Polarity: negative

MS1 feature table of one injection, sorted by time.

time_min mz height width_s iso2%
11.62 171.936 7.0e0 3 -
11.63 125.934 4.2e1 16 -
11.63 172.871 1.5e1 6 -
11.64 114.937 1.5e1 4 -
11.64 118.929 1.1e1 4 -
11.64 126.936 8.1e0 9 -
11.64 200.864 1.5e1 4 -
11.65 146.942 1.9e1 9 -
11.66 102.952 3.7e1 27 -
11.66 129.942 6.1e0 5 -
11.67 145.934 2.1e1 3 -
11.68 187.983 1.1e1 4 -
11.69 188.867 6.1e0 4 -
11.69 135.897 5.1e0 5 -
11.70 216.856 1.3e1 4 -
11.70 128.933 7.5e0 5 -
11.70 272.801 1.1e1 3 -
11.70 154.946 5.1e0 5 -
11.71 104.933 5.1e0 3 -
11.72 110.950 7.1e0 4 -
11.73 206.976 2.6e1 7 -
11.73 505.278 1.0e1 4 -
11.73 190.931 1.0e1 4 -
11.75 118.995 1.2e1 13 -
11.76 178.985 1.2e1 3 -
11.77 146.940 1.7e1 3 -
11.79 101.940 1.6e1 5 -
11.80 137.013 3.6e1 10 -
11.80 637.145 5.1e0 5 -
11.81 206.980 2.0e1 4 -
11.81 176.866 9.1e0 6 -
11.82 118.934 1.1e1 6 -
11.82 311.181 1.0e1 3 -
11.83 134.897 2.0e1 6 -
11.83 162.986 1.7e1 8 -
11.84 183.018 9.1e0 4 -
11.84 457.809 8.1e0 5 -
11.85 144.928 3.6e1 10 -
11.86 128.932 7.1e0 6 -
11.86 114.939 2.5e1 19 -
11.86 145.934 2.0e1 5 -
11.86 129.934 5.1e0 4 -
11.87 178.986 8.1e0 6 -
11.88 144.926 3.0e1 3 -
11.88 206.978 2.3e1 5 -
11.88 134.902 2.0e1 6 -
11.88 101.938 1.7e1 4 -
11.88 172.876 1.6e1 3 -
11.89 199.858 2.0e1 7 -
11.93 175.875 6.1e0 5 -
11.94 187.981 9.1e0 5 -
11.95 145.933 1.8e1 7 -
11.95 112.990 1.1e1 14 -
11.95 123.903 5.1e0 9 -
11.96 174.871 1.7e1 7 -
11.97 178.978 7.1e0 4 -
11.97 311.178 1.9e1 5 -
11.97 143.993 7.9e0 2 -
11.98 134.895 1.8e1 8 -
11.99 173.876 1.6e1 4 -
11.99 173.938 5.1e0 6 -
12.00 102.951 3.5e1 12 -
12.00 144.930 3.2e1 7 -
12.02 146.943 1.4e1 5 -
12.03 162.986 1.6e1 9 -
12.03 206.978 2.7e1 7 -
12.03 134.899 2.0e1 11 -
12.03 265.156 1.4e1 3 -
12.04 142.933 7.1e0 6 -
12.04 709.503 6.1e0 5 -
12.07 118.999 1.1e1 6 -
12.08 117.932 4.2e1 45 -
12.08 288.789 5.1e0 3 -
12.08 311.181 2.2e1 7 -
12.09 265.148 7.1e0 2 -
12.10 187.858 1.4e1 6 -
12.10 128.935 6.8e0 5 -
12.10 104.931 6.1e0 8 -
12.10 378.769 6.1e0 4 -
12.11 145.932 1.5e1 3 -
12.11 103.921 1.0e1 12 -
12.13 112.991 1.0e1 5 -
12.13 189.865 7.1e0 3 -
12.14 137.010 3.6e1 3 -
12.15 200.865 1.7e1 7 -
12.15 172.865 1.3e1 4 -
12.16 134.896 1.9e1 5 -
12.16 146.937 1.0e1 5 -
12.16 167.869 6.1e0 4 -
12.18 216.864 1.6e1 3 -
12.18 288.796 5.3e0 3 -
12.19 199.859 2.2e1 5 -
12.19 311.168 2.5e1 6 -
12.19 112.987 1.3e1 11 -
12.21 178.983 1.0e1 4 -
12.21 129.934 5.1e0 8 -
12.24 102.950 3.0e1 11 -
12.25 145.934 1.6e1 11 -
12.25 272.803 1.4e1 8 -
12.25 198.865 6.1e0 6 -
12.26 705.449 4.2e0 4 -
12.28 199.861 1.9e1 3 -
12.28 103.926 1.0e1 3 -
12.29 485.296 3.2e1 8 -
12.29 187.986 5.5e0 5 -
12.30 200.860 1.2e1 8 -
12.30 178.980 1.2e1 3 -
12.32 136.896 1.2e1 8 -
12.32 113.929 1.0e1 6 -
12.33 270.797 7.1e0 8 -
12.33 368.975 6.1e0 7 -
12.34 101.938 2.0e1 5 -
12.34 173.872 1.8e1 8 -
12.34 126.938 1.1e1 6 -
12.35 445.241 1.7e1 5 -
12.38 206.977 2.1e1 5 -
12.38 176.861 7.1e0 5 -
12.39 216.858 1.1e1 7 -
12.40 172.869 1.7e1 4 -
12.41 118.996 8.1e0 3 -
12.41 187.979 7.1e0 4 -
12.41 144.927 3.9e1 59 -
12.41 134.990 1.2e1 7 -
12.41 113.930 6.4e0 4 -
12.41 127.931 5.1e0 4 -
12.42 272.801 1.7e1 3 -
12.44 137.013 3.0e1 14 -
12.45 218.867 5.1e0 4 -
12.46 206.980 2.2e1 3 -
12.46 200.862 1.9e1 4 -
12.47 112.987 1.2e1 7 -
12.49 114.938 2.9e1 9 -
12.49 485.289 2.5e1 10 -
12.50 134.901 2.1e1 13 -
12.50 118.018 6.1e0 4 -
12.51 206.974 1.9e1 5 -
12.52 103.925 1.2e1 14 -
12.52 123.907 7.5e0 8 -
12.52 188.869 8.4e0 5 -
12.53 125.933 4.1e1 99 -
12.53 102.951 3.0e1 9 -
12.53 134.896 1.6e1 6 -
12.53 297.249 1.6e1 6 -
12.53 176.867 1.1e1 5 -
12.54 217.866 6.1e0 4 -
12.55 101.941 1.7e1 4 -
12.55 128.933 7.5e0 5 -
12.56 206.978 1.9e1 5 -
12.56 183.022 1.1e1 4 -
12.57 118.930 1.8e1 9 -
12.57 172.873 2.0e1 10 -
12.57 200.866 1.6e1 2 -
12.57 274.793 7.1e0 4 -
12.58 144.925 3.1e1 6 -
12.59 190.930 7.1e0 3 -
12.60 173.881 1.6e1 7 -
12.60 134.992 9.6e0 8 -
12.61 136.896 1.3e1 7 -
12.61 113.929 1.0e1 9 -
12.64 134.898 1.8e1 13 -
12.64 112.986 8.1e0 4 -
12.65 183.861 8.1e0 4 -
12.66 476.188 5.9e0 5 -
12.68 103.924 1.0e1 7 -
12.68 476.203 8.1e0 4 -
12.68 311.174 4.4e1 12 -
12.69 174.871 1.8e1 14 -
12.69 142.943 7.1e0 5 -
12.70 199.853 2.3e1 9 -
12.70 118.931 1.0e1 6 -
12.73 117.932 4.3e1 31 -
12.74 145.932 1.2e1 3 -
12.75 476.191 1.1e1 3 -
12.76 112.990 1.7e1 7 -
12.77 134.988 9.1e0 3 -
12.78 141.925 6.1e0 4 -
12.79 206.975 2.1e1 8 -
12.79 113.930 1.0e1 7 -
12.79 103.926 9.1e0 3 -
12.79 119.000 7.2e0 3 -
12.80 146.939 1.9e1 8 -
12.80 128.929 6.1e0 4 -
12.84 200.860 1.7e1 4 -
12.84 127.935 9.5e0 4 -
12.85 137.013 3.0e1 26 -
12.85 114.938 2.6e1 15 -
12.86 174.876 1.9e1 5 -
12.86 129.938 7.1e0 10 -
12.87 216.862 9.3e0 2 -
12.88 101.935 1.8e1 6 -
12.88 187.982 6.1e0 5 -
12.90 309.172 1.2e1 4 -
12.90 487.289 6.1e0 4 -
12.91 172.863 1.2e1 5 -
12.91 187.855 9.1e0 9 -
12.91 104.933 5.1e0 7 -
12.92 171.876 4.7e0 3 -
12.93 770.522 6.1e0 4 -
12.93 737.412 5.1e0 6 -
12.95 145.938 1.3e1 3 -
